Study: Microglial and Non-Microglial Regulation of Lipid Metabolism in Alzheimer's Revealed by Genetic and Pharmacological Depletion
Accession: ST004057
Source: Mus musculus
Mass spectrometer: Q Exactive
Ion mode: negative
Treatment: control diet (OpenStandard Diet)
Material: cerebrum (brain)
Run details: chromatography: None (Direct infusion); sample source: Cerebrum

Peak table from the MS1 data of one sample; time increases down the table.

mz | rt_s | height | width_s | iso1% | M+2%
769.390 | 46 | 1.8e4 | 11 | - | -
757.382 | 46 | 1.8e4 | 7 | - | -
988.840 | 46 | 1.8e4 | 7 | - | -
825.451 | 46 | 1.6e4 | 15 | - | -
766.513 | 46 | 1.6e4 | 12 | - | -
653.305 | 46 | 1.6e4 | 8 | - | -
661.544 | 46 | 1.6e4 | 9 | - | -
824.573 | 46 | 1.6e4 | 6 | - | -
852.572 | 46 | 1.5e4 | 5 | - | -
904.945 | 46 | 1.5e4 | 3 | - | -
627.408 | 46 | 1.4e4 | 11 | - | -
974.929 | 46 | 1.4e4 | 5 | - | -
607.322 | 46 | 1.4e4 | 7 | - | -
876.584 | 46 | 1.3e4 | 5 | - | -
725.257 | 46 | 1.3e4 | 8 | - | -
894.940 | 47 | 2.1e4 | 16 | - | -
767.935 | 47 | 2.0e4 | 5 | - | -
724.264 | 47 | 1.9e4 | 10 | - | -
911.555 | 47 | 1.8e4 | 9 | - | -
603.473 | 47 | 1.8e4 | 13 | - | -
704.958 | 47 | 1.5e4 | 9 | 130 | -
803.391 | 47 | 1.8e4 | 7 | - | -
649.369 | 47 | 1.8e4 | 4 | - | -
736.402 | 47 | 1.6e4 | 6 | - | -
847.640 | 47 | 1.2e4 | 4 | - | -
726.498 | 48 | 2.0e4 | 18 | - | -
751.502 | 48 | 1.5e4 | 5 | - | -
563.332 | 48 | 1.4e4 | 12 | - | -
678.402 | 48 | 1.2e4 | 7 | - | -
784.984 | 48 | 1.4e4 | 4 | - | -
890.947 | 49 | 1.5e4 | 3 | - | -
962.969 | 49 | 1.5e4 | 4 | - | -
933.530 | 49 | 1.2e4 | 4 | - | -
656.940 | 50 | 1.7e4 | 13 | - | -
595.231 | 50 | 1.3e4 | 9 | - | -
673.551 | 50 | 1.2e4 | 6 | - | -
780.527 | 50 | 1.8e4 | 8 | - | -
774.525 | 50 | 1.7e4 | 4 | - | -
643.552 | 50 | 1.7e4 | 7 | - | -
674.966 | 50 | 1.4e4 | 4 | - | -
784.506 | 50 | 1.3e4 | 5 | - | -
626.966 | 51 | 1.5e4 | 9 | - | -
695.462 | 51 | 1.4e4 | 5 | - | -
942.942 | 51 | 1.2e4 | 7 | - | -
908.940 | 51 | 1.2e4 | 5 | - | -
927.933 | 51 | 1.4e4 | 3 | - | -
974.826 | 51 | 1.3e4 | 6 | - | -
777.559 | 51 | 1.0e4 | 3 | - | -
800.930 | 52 | 1.5e4 | 5 | - | -
710.444 | 52 | 1.3e4 | 4 | - | -
600.943 | 53 | 1.7e4 | 4 | - | -
762.345 | 53 | 1.6e4 | 5 | - | -
686.951 | 53 | 1.5e4 | 3 | - | -
667.320 | 53 | 1.2e4 | 5 | - | -
718.956 | 53 | 1.4e4 | 6 | - | -
740.958 | 53 | 1.2e4 | 5 | - | -
551.953 | 54 | 1.8e4 | 7 | - | -
658.442 | 54 | 1.6e4 | 5 | - | -
759.475 | 54 | 1.5e4 | 8 | - | -
725.490 | 54 | 1.4e4 | 4 | - | -
594.237 | 54 | 1.4e4 | 7 | - | -
563.333 | 54 | 1.3e4 | 3 | - | -
723.977 | 54 | 1.3e4 | 5 | - | -
920.609 | 54 | 1.2e4 | 4 | - | -
846.637 | 54 | 1.2e4 | 4 | - | -
836.616 | 54 | 1.6e4 | 13 | - | -
890.949 | 54 | 1.5e4 | 4 | - | -
781.530 | 54 | 1.2e4 | 4 | - | -
815.560 | 55 | 1.3e4 | 3 | - | -
724.497 | 55 | 1.6e4 | 16 | - | -
861.591 | 55 | 1.5e4 | 7 | - | -
766.512 | 55 | 1.4e4 | 5 | - | -
725.992 | 56 | 1.8e4 | 9 | - | -
904.945 | 56 | 1.7e4 | 5 | - | -
629.488 | 56 | 1.4e4 | 7 | - | -
894.940 | 57 | 2.2e4 | 3 | - | -
735.476 | 57 | 2.2e4 | 15 | - | -
749.526 | 57 | 1.5e4 | 7 | - | -
841.498 | 57 | 1.4e4 | 4 | - | -
784.483 | 57 | 1.8e4 | 10 | - | -
892.945 | 58 | 1.9e4 | 15 | - | -
635.354 | 58 | 1.5e4 | 4 | - | -
842.948 | 58 | 1.5e4 | 8 | - | -
647.428 | 58 | 1.3e4 | 4 | - | -
741.376 | 58 | 1.9e4 | 8 | - | -
792.951 | 58 | 1.4e4 | 15 | - | -
812.577 | 58 | 1.4e4 | 7 | - | -
718.439 | 58 | 1.3e4 | 4 | - | -
943.423 | 58 | 1.2e4 | 5 | - | -
850.547 | 59 | 1.9e4 | 3 | - | -
768.953 | 59 | 1.8e4 | 8 | - | -
649.385 | 59 | 1.8e4 | 12 | - | -
714.369 | 59 | 1.8e4 | 7 | - | -
655.439 | 59 | 1.6e4 | 3 | - | -
855.498 | 59 | 1.5e4 | 4 | - | -
834.483 | 59 | 1.5e4 | 9 | - | -
705.453 | 59 | 1.4e4 | 8 | - | -
719.466 | 59 | 1.3e4 | 5 | - | -
907.530 | 59 | 2.0e4 | 4 | - | -
601.359 | 59 | 2.0e4 | 4 | - | -
902.544 | 59 | 1.8e4 | 13 | - | -
595.231 | 59 | 1.7e4 | 4 | - | -
660.550 | 59 | 1.6e4 | 10 | - | -
807.497 | 59 | 1.4e4 | 5 | - | -
608.317 | 60 | 1.5e4 | 4 | - | -
861.591 | 61 | 1.8e4 | 5 | - | -
725.489 | 61 | 1.7e4 | 5 | - | -
940.945 | 62 | 2.1e4 | 13 | - | -
659.445 | 62 | 2.1e4 | 4 | - | -
778.898 | 62 | 1.9e4 | 5 | - | -
942.942 | 62 | 1.3e4 | 6 | - | -
793.936 | 63 | 1.7e4 | 3 | - | -
765.523 | 63 | 1.5e4 | 7 | - | -
677.446 | 63 | 1.8e4 | 4 | - | -
851.523 | 64 | 2.1e4 | 12 | - | -
860.431 | 64 | 1.9e4 | 3 | - | -
848.634 | 64 | 1.6e4 | 5 | - | -
651.946 | 65 | 2.0e4 | 5 | - | -
907.529 | 65 | 1.8e4 | 4 | - | -
574.973 | 65 | 1.8e4 | 3 | - | -
809.549 | 65 | 1.6e4 | 5 | - | -
802.938 | 65 | 1.6e4 | 4 | - | -
646.953 | 65 | 1.6e4 | 3 | - | -
927.933 | 65 | 1.7e4 | 12 | - | -
682.474 | 65 | 1.5e4 | 4 | - | -
815.560 | 66 | 2.2e4 | 8 | - | -
842.525 | 67 | 2.2e4 | 3 | - | -
894.940 | 67 | 2.0e4 | 11 | - | -
911.554 | 67 | 1.8e4 | 5 | - | -
844.603 | 67 | 2.2e4 | 4 | 96 | -
904.946 | 67 | 2.0e4 | 7 | - | -
727.443 | 68 | 2.2e4 | 6 | - | -
720.952 | 68 | 1.8e4 | 15 | - | -
563.369 | 68 | 1.7e4 | 6 | - | -
758.530 | 69 | 1.8e4 | 5 | - | -
765.307 | 70 | 2.2e4 | 3 | - | -
593.284 | 70 | 2.1e4 | 3 | - | -
704.958 | 70 | 1.9e4 | 6 | - | -
714.368 | 70 | 2.1e4 | 4 | - | -
880.508 | 70 | 2.1e4 | 5 | - | -
917.535 | 70 | 2.0e4 | 31 | - | -
740.381 | 70 | 1.9e4 | 3 | - | -
728.008 | 71 | 2.1e4 | 4 | - | -
817.531 | 71 | 1.9e4 | 3 | - | -
780.527 | 71 | 1.7e4 | 4 | - | -
586.972 | 72 | 1.9e4 | 7 | - | -
650.969 | 72 | 1.8e4 | 5 | - | -
624.971 | 72 | 1.8e4 | 4 | - | -
887.607 | 72 | 2.2e4 | 3 | - | -
650.401 | 72 | 2.0e4 | 3 | - | -
550.947 | 72 | 1.7e4 | 5 | - | -
552.972 | 72 | 1.6e4 | 5 | - | -
700.525 | 72 | 1.5e4 | 4 | - | -
802.388 | 73 | 2.1e4 | 4 | - | -
639.296 | 73 | 1.9e4 | 4 | - | -
590.968 | 73 | 2.1e4 | 8 | - | -
592.965 | 73 | 2.1e4 | 7 | - | -
683.935 | 74 | 2.0e4 | 13 | - | -
772.945 | 74 | 2.1e4 | 6 | - | -
851.428 | 74 | 2.1e4 | 4 | - | -
765.307 | 74 | 2.0e4 | 3 | - | -
654.961 | 75 | 2.2e4 | 5 | - | -
688.479 | 75 | 1.6e4 | 4 | - | -
784.949 | 75 | 2.1e4 | 5 | - | -
593.284 | 75 | 2.1e4 | 7 | - | -
827.516 | 75 | 2.0e4 | 6 | - | -
894.940 | 76 | 2.2e4 | 6 | - | -
801.432 | 76 | 2.2e4 | 8 | - | -
553.967 | 76 | 2.1e4 | 8 | - | -
822.925 | 77 | 2.0e4 | 8 | - | -
650.401 | 78 | 1.8e4 | 5 | - | -
733.484 | 79 | 1.8e4 | 5 | - | -
644.911 | 79 | 2.2e4 | 4 | - | -
962.969 | 79 | 2.2e4 | 20 | - | -
704.958 | 79 | 1.9e4 | 4 | - | -
910.889 | 81 | 2.1e4 | 9 | - | -
827.897 | 81 | 2.0e4 | 6 | - | -
841.531 | 81 | 2.0e4 | 5 | - | -
725.439 | 82 | 2.2e4 | 4 | - | -
836.941 | 84 | 2.1e4 | 7 | - | -
734.953 | 84 | 1.6e4 | 5 | - | -
845.643 | 84 | 2.0e4 | 4 | - | -
569.242 | 84 | 1.9e4 | 3 | - | -
802.515 | 84 | 1.8e4 | 4 | - | -
835.622 | 85 | 1.9e4 | 3 | - | -
722.511 | 85 | 1.7e4 | 5 | - | -
694.355 | 85 | 2.1e4 | 4 | - | -
651.442 | 85 | 1.9e4 | 4 | - | -
755.942 | 89 | 2.1e4 | 3 | - | -
681.958 | 89 | 2.0e4 | 6 | - | -
861.591 | 89 | 1.9e4 | 6 | - | -
753.954 | 89 | 1.9e4 | 4 | - | -
654.961 | 90 | 2.1e4 | 16 | - | -
586.972 | 92 | 2.1e4 | 8 | - | -
684.955 | 92 | 1.9e4 | 4 | - | -
597.237 | 93 | 2.2e4 | 28 | - | -
583.221 | 93 | 2.1e4 | 8 | - | -
553.967 | 93 | 1.9e4 | 4 | - | -
789.394 | 93 | 2.2e4 | 14 | - | -
765.565 | 93 | 2.1e4 | 9 | - | -
